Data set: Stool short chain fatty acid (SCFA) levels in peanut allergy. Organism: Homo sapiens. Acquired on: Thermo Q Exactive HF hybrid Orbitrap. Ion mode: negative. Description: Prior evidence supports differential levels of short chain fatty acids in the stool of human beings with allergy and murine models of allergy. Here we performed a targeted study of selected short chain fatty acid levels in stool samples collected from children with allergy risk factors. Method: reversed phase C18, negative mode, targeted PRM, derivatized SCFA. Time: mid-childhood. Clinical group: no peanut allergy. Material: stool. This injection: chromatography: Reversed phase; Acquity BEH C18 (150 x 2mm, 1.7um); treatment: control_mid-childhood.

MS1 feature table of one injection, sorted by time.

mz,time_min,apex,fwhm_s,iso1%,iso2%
415.002,10.69,8.9e3,8,-,-
393.020,10.69,7.3e3,3,-,-
180.899,10.69,6.8e3,4,-,-
254.990,10.69,6.7e3,2,-,-
465.055,10.69,6.5e3,6,-,-
245.005,10.69,7.0e3,2,-,-
151.039,10.69,6.3e3,4,-,-
152.022,10.70,1.7e4,3,-,-
319.019,10.70,8.0e3,2,-,-
185.027,10.70,7.7e3,11,-,-
193.926,10.70,7.2e3,3,-,-
323.034,10.70,7.1e3,4,-,-
297.037,10.70,7.1e3,6,-,-
273.919,10.70,6.8e3,3,-,-
248.998,10.70,6.3e3,3,-,-
264.935,10.71,1.0e4,10,-,-
299.012,10.71,8.0e3,7,-,-
409.051,10.71,6.4e3,3,-,-
159.938,10.71,6.2e3,4,-,-
229.145,10.71,1.9e4,4,-,-
255.151,10.71,1.2e4,3,-,-
426.983,10.71,8.5e3,9,-,-
385.014,10.71,8.3e3,2,-,-
447.009,10.71,7.1e3,8,-,-
335.054,10.71,6.9e3,1,-,-
311.834,10.72,8.5e3,6,-,-
214.994,10.72,2.0e4,7,-,-
187.941,10.72,8.3e3,70,-,-
329.044,10.72,7.6e3,5,-,-
379.005,10.73,7.6e3,3,-,-
174.915,10.73,6.8e3,3,-,-
304.915,10.73,6.1e3,2,-,-
256.890,10.73,6.0e3,3,-,-
422.184,10.73,1.2e4,3,-,-
349.009,10.73,8.3e3,1,-,-
265.890,10.73,7.5e3,1,-,-
251.117,10.74,1.4e4,3,-,-
333.939,10.74,7.4e3,11,-,-
153.933,10.74,9.9e3,13,-,-
188.887,10.74,9.2e3,8,-,-
193.926,10.74,8.3e3,8,-,-
150.946,10.74,7.2e3,3,-,-
493.014,10.74,7.1e3,2,-,-
465.055,10.74,6.7e3,7,-,-
322.998,10.74,8.1e3,4,-,-
398.990,10.74,7.7e3,1,-,-
212.996,10.74,6.5e3,2,-,-
315.182,10.75,1.7e4,3,-,-
377.045,10.75,7.6e3,4,-,-
159.981,10.75,7.4e3,11,-,-
235.990,10.75,1.2e4,4,-,-
267.027,10.75,8.9e3,12,-,-
393.020,10.75,8.9e3,2,-,-
319.019,10.75,7.8e3,1,-,-
377.025,10.75,7.4e3,3,-,-
162.838,10.75,7.2e3,6,-,-
302.899,10.75,6.8e3,3,-,-
236.979,10.75,6.6e3,3,-,-
461.044,10.76,8.7e3,11,-,-
327.008,10.76,7.1e3,9,-,-
453.287,10.76,9.4e3,1,-,-
192.989,10.76,7.8e3,4,-,-
245.005,10.76,7.0e3,2,-,-
174.998,10.77,7.6e3,1,-,-
152.996,10.77,7.0e3,5,-,-
257.026,10.77,7.0e3,9,-,-
338.989,10.77,7.6e3,3,-,-
219.950,10.77,7.0e3,2,-,-
297.037,10.77,7.0e3,8,-,-
306.983,10.78,1.2e4,6,-,-
187.941,10.78,7.5e3,4,-,-
234.984,10.78,7.8e3,5,-,-
367.060,10.78,7.7e3,5,-,-
235.991,10.79,1.3e4,2,-,-
443.017,10.79,8.9e3,15,-,-
248.997,10.79,7.4e3,5,-,-
409.051,10.79,7.0e3,5,-,-
180.899,10.79,6.8e3,4,-,-
437.007,10.79,6.1e3,2,-,-
235.020,10.79,6.2e3,2,-,-
377.274,10.79,5.9e3,2,-,-
483.334,10.80,1.6e4,2,-,-
372.995,10.80,1.4e4,23,-,-
279.955,10.80,7.5e3,5,-,-
365.045,10.80,7.1e3,5,-,-
344.980,10.80,8.8e3,4,-,-
187.888,10.80,7.0e3,5,-,-
323.116,10.80,6.9e3,1,-,-
159.938,10.80,6.2e3,3,-,-
156.894,10.80,6.0e3,5,-,-
369.121,10.81,1.1e4,2,-,-
394.977,10.81,9.8e3,6,-,-
306.999,10.81,8.5e3,2,-,-
292.011,10.81,8.1e3,9,-,-
299.017,10.81,7.8e3,10,-,-
329.044,10.81,7.6e3,3,-,-
330.900,10.81,7.3e3,13,-,-
447.048,10.81,6.2e3,2,-,-
398.990,10.81,7.7e3,3,-,-
343.080,10.81,1.3e4,2,-,-
